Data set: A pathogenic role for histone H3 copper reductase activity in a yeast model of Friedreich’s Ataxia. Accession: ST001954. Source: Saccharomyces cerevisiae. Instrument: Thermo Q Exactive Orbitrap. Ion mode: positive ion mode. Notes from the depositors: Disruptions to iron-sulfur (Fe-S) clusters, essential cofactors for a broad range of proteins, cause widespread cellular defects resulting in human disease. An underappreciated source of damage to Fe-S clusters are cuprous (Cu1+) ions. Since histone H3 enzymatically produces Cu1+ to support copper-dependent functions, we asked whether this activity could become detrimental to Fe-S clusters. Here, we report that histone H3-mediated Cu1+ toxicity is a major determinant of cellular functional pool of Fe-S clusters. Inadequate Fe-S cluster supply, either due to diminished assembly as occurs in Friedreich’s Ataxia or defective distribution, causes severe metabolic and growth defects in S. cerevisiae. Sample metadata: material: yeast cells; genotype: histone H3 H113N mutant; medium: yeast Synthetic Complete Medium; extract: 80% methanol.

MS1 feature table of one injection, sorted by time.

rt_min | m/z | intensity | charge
0.23 | 330.1699 | 3.9e4 | -
0.29 | 414.2596 | 9.6e3 | -
0.34 | 212.0584 | 9.8e4 | -
0.34 | 212.1178 | 4.0e4 | -
0.40 | 384.2211 | 4.0e4 | -
0.45 | 142.1227 | 1.2e4 | -
0.45 | 331.2843 | 1.1e4 | -
0.45 | 760.4621 | 9.9e3 | -
0.56 | 592.3854 | 1.6e4 | -
0.56 | 164.0294 | 1.2e4 | -
0.56 | 214.2529 | 1.0e4 | -
0.61 | 370.2337 | 3.3e4 | -
0.61 | 154.0612 | 1.3e4 | -
0.61 | 347.1962 | 9.6e3 | -
0.67 | 603.5244 | 1.4e4 | -
0.67 | 402.2497 | 1.0e4 | -
0.72 | 213.0945 | 8.8e4 | -
0.72 | 212.1214 | 3.2e4 | -
0.72 | 161.1286 | 9.7e3 | -
0.78 | 204.0867 | 1.2e4 | -
0.78 | 406.2031 | 1.1e4 | -
0.78 | 271.2268 | 9.3e3 | -
0.83 | 343.1532 | 7.1e4 | -
0.83 | 212.0726 | 3.4e4 | -
0.83 | 120.0560 | 1.1e4 | -
0.83 | 200.1839 | 1.1e4 | -
0.83 | 171.0540 | 1.0e4 | -
0.83 | 104.0595 | 9.5e3 | -
0.88 | 184.0970 | 1.1e4 | -
0.94 | 212.0122 | 9.8e4 | -
0.94 | 234.0897 | 1.1e4 | -
0.99 | 256.0590 | 5.2e4 | -
0.99 | 316.1620 | 5.1e4 | -
0.99 | 195.1224 | 1.7e4 | -
0.99 | 224.0915 | 1.2e4 | -
0.99 | 302.1385 | 1.1e4 | -
0.99 | 196.0970 | 1.0e4 | -
0.99 | 229.1268 | 9.8e3 | -
1.04 | 212.0588 | 1.3e5 | -
1.04 | 339.6210 | 7.0e4 | -
